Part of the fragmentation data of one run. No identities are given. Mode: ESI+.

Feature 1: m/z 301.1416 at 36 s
Vs 50-100%:
301.142
M 4-15%:
106.066
W 0-4%:
54.022; 91.934; 102.092

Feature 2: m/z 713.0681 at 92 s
Vs 50-100%:
177.043; 179.041; 285.047; 287.045; 338.050; 340.047
S 15-50%:
181.038; 283.050; 336.053
M 4-15%:
59.956; 60.894; 60.967; 71.038; 73.035; 75.001; 88.064; 150.841; 176.001; 232.044; 289.041; 339.049; 342.045; 366.888; 392.055; 393.051; 535.948

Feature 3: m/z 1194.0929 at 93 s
Vs 50-100%:
177.044; 179.041; 285.047; 338.050; 340.048; 713.066
S 15-50%:
181.038; 283.050; 287.044; 336.054; 342.044; 391.051; 393.051; 444.057; 446.052; 448.049; 711.071; 715.063; 821.067
M 4-15%:
91.930; 200.098; 232.043; 289.041; 338.782; 345.005; 360.194; 395.048; 450.049; 524.980; 554.060; 574.900; 652.075; 714.061; 786.079; 819.066; 901.391

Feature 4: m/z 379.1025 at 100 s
Vs 50-100%:
59.061; 88.113
M 4-15%:
60.056

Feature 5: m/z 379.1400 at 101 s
Vs 50-100%:
59.061; 88.113
M 4-15%:
60.056

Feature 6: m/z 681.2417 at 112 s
Vs 50-100%:
299.139
S 15-50%:
229.097
M 4-15%:
59.061; 91.932; 98.976; 230.104; 271.109; 271.144; 300.143; 321.132; 383.104; 429.166; 635.233; 649.253
W 0-4%:
101.024; 143.002; 159.093; 162.055; 172.075; 184.074; 187.086; 188.070; 189.967; 205.098; 215.117; 225.101; 251.059; 253.097; 259.110; 299.106; 305.155; 312.158; 341.115; 355.109; 383.204; 445.186

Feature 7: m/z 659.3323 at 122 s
Vs 50-100%:
141.066
S 15-50%:
113.035; 245.128
M 4-15%:
95.025; 105.070
W 0-4%:
142.070

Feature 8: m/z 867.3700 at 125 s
Vs 50-100%:
453.168
S 15-50%:
437.193
M 4-15%:
91.932; 454.168
W 0-4%:
438.194

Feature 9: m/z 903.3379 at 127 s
Vs 50-100%:
489.134
S 15-50%:
98.976; 143.002; 471.170
M 4-15%:
116.986; 124.991; 161.012; 185.013; 251.059; 259.064; 277.075; 453.159; 490.138
W 0-4%:
203.022; 233.049; 295.086; 507.147

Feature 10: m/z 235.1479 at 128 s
Vs 50-100%:
194.154; 220.125; 235.149
S 15-50%:
86.097
M 4-15%:
113.060; 133.065; 159.065; 195.158; 221.128
W 0-4%:
66.904; 141.922; 167.084

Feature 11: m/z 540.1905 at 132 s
Vs 50-100%:
59.061
S 15-50%:
540.191
M 4-15%:
60.065; 389.346
W 0-4%:
74.097; 104.108; 184.074; 195.042; 345.320; 495.191; 498.152

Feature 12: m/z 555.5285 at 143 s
Vs 50-100%:
282.260; 555.528
S 15-50%:
59.061
M 4-15%:
57.071; 71.086; 114.073; 256.263; 281.263; 283.264
W 0-4%:
73.029; 88.113

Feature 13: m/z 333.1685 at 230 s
Vs 50-100%:
91.931; 147.081
S 15-50%:
69.035; 78.996; 123.081; 163.176; 270.726; 285.265; 313.392

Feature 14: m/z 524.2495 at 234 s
Vs 50-100%:
184.074
S 15-50%:
86.097; 185.077
M 4-15%:
87.100; 104.108; 125.000; 186.078; 524.250
W 0-4%:
60.082

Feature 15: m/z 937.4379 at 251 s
Vs 50-100%:
301.142; 659.289
S 15-50%:
104.108
M 4-15%:
91.931; 302.145; 496.775; 660.293; 874.157; 929.471
W 0-4%:
275.188; 324.312; 619.320

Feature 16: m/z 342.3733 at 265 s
Vs 50-100%:
301.141; 342.373
S 15-50%:
286.311; 302.145
M 4-15%:
105.034; 163.076; 268.300
W 0-4%:
62.061; 71.086; 287.315; 301.171

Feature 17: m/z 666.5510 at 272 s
Vs 50-100%:
73.066
S 15-50%:
91.932; 145.123
M 4-15%:
55.055
W 0-4%:
59.061; 154.018; 274.297; 340.973

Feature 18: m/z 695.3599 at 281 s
Vs 50-100%:
59.061
M 4-15%:
91.928; 91.935
W 0-4%:
57.005; 260.312; 364.915; 631.483; 655.771; 692.820

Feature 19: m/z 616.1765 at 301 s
Vs 50-100%:
616.178
S 15-50%:
498.152; 557.164
M 4-15%:
104.108; 499.155; 547.358; 558.167
W 0-4%:
61.908; 73.029; 86.097; 91.930; 309.010; 488.284; 497.139; 557.078

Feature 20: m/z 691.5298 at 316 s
Vs 50-100%:
691.530
M 4-15%:
309.280
W 0-4%:
59.061; 60.896; 61.051; 69.991; 70.003; 86.097; 104.107; 160.885; 184.074; 379.270; 389.901; 453.295; 459.162; 565.306

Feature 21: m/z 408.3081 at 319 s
Vs 50-100%:
81.019; 250.178
S 15-50%:
94.027; 221.175; 236.162; 266.173
M 4-15%:
89.060; 91.930; 108.042; 122.058; 136.074; 150.089; 164.105; 178.120; 192.136; 206.152; 220.168; 222.181; 248.162; 251.181; 267.177; 362.303; 391.342; 406.295
W 0-4%:
59.061; 73.029; 95.035; 363.312

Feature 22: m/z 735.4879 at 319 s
Vs 50-100%:
313.205; 331.215
S 15-50%:
295.193; 387.243
M 4-15%:
91.928; 91.934; 314.210; 332.220; 351.222; 369.234; 405.210; 607.466; 625.472; 699.508; 735.485
W 0-4%:
56.966; 59.061; 104.108; 112.992; 131.002; 142.096; 149.013; 154.106; 280.270; 296.200; 312.680; 319.196; 355.217; 459.734; 608.476; 616.177; 630.194; 663.490; 664.086

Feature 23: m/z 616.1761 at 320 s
Vs 50-100%:
557.165; 616.178
S 15-50%:
498.151
M 4-15%:
499.153; 558.165
W 0-4%:
61.908; 284.296

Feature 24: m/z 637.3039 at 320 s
Vs 50-100%:
637.306
S 15-50%:
57.071; 83.050; 147.118; 337.023; 393.088
M 4-15%:
59.061; 86.097; 91.055; 91.933; 260.993; 449.150; 482.385; 525.179; 572.743; 581.244
W 0-4%:
66.882; 106.923; 182.190; 414.830; 589.961; 611.560

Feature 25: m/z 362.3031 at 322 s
Vs 50-100%:
129.019
S 15-50%:
185.081; 362.302
M 4-15%:
68.998; 91.932; 130.022; 139.003; 157.014; 186.084; 259.155
W 0-4%:
57.071

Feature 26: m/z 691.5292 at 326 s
Vs 50-100%:
691.530
M 4-15%:
91.929
W 0-4%:
58.042; 59.061; 453.304; 475.336; 631.196

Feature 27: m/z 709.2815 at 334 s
Vs 50-100%:
709.283
S 15-50%:
59.061; 91.932
M 4-15%:
116.681; 231.628
W 0-4%:
52.364; 53.146; 54.822; 56.643; 57.374; 58.718; 61.849; 62.349; 67.559; 70.344; 79.363

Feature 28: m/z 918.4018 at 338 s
Vs 50-100%:
656.170
S 15-50%:
521.140; 638.159; 657.174
M 4-15%:
91.930; 184.074; 498.152; 522.147; 594.167
W 0-4%:
72.909; 370.951; 499.159; 511.661; 535.157; 590.058; 595.167; 612.178; 639.162; 918.398

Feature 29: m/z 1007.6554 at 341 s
Vs 50-100%:
184.074
M 4-15%:
86.097; 91.928; 91.933; 125.000
W 0-4%:
99.960; 104.108; 326.184; 354.261; 379.312; 825.244

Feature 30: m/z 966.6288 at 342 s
Vs 50-100%:
259.170
S 15-50%:
203.107
M 4-15%:
184.074; 188.084; 260.173

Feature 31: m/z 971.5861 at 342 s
Vs 50-100%:
971.586
S 15-50%:
184.074
M 4-15%:
86.097; 529.280
W 0-4%:
75.960; 91.929; 91.934; 107.949; 107.956; 125.000; 219.175; 233.251; 259.170; 268.307; 301.178; 307.245; 369.205; 443.244; 618.745; 693.398; 719.409; 815.232; 936.477

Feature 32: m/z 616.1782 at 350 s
Vs 50-100%:
557.164; 616.178
S 15-50%:
498.150
M 4-15%:
499.158; 558.164
W 0-4%:
59.061; 61.905; 61.907; 91.929; 91.934; 107.993; 181.003; 361.910; 507.570

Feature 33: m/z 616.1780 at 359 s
Vs 50-100%:
616.178
S 15-50%:
498.150; 557.165
M 4-15%:
59.061; 91.933; 558.168
W 0-4%:
61.905; 61.908; 82.117; 260.710; 272.708; 365.698; 448.762; 499.159

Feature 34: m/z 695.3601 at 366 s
Vs 50-100%:
59.061
M 4-15%:
91.930; 455.140; 462.480; 532.854

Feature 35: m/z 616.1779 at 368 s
Vs 50-100%:
557.164; 616.178
S 15-50%:
498.151
M 4-15%:
59.061; 91.931; 499.150; 558.168
W 0-4%:
52.045; 99.074; 176.061; 184.037; 536.362

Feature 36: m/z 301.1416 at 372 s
Vs 50-100%:
301.142
M 4-15%:
106.066
W 0-4%:
59.061; 91.929; 91.934; 102.092

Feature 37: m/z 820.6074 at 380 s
Vs 50-100%:
184.074
S 15-50%:
86.097
M 4-15%:
91.931; 104.107; 125.000; 802.594
W 0-4%:
185.077; 228.158; 318.251; 452.918

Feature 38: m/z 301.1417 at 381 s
Vs 50-100%:
301.142
M 4-15%:
106.066
W 0-4%:
91.931; 102.869; 164.921; 249.003

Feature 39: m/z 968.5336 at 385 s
Vs 50-100%:
184.074
S 15-50%:
86.097; 91.930; 968.532
M 4-15%:
125.000
W 0-4%:
150.835; 168.795; 271.081; 309.019; 354.431

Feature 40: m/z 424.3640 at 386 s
Vs 50-100%:
88.113
M 4-15%:
383.205
W 0-4%:
89.116

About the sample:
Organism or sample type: Homo sapiens
Instrument: Q-Exactive
Preparation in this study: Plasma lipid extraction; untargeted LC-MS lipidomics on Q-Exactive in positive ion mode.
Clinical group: early-stage lung cancer
Method: positive mode LC-MS, Q-Exactive
Material: plasma
Data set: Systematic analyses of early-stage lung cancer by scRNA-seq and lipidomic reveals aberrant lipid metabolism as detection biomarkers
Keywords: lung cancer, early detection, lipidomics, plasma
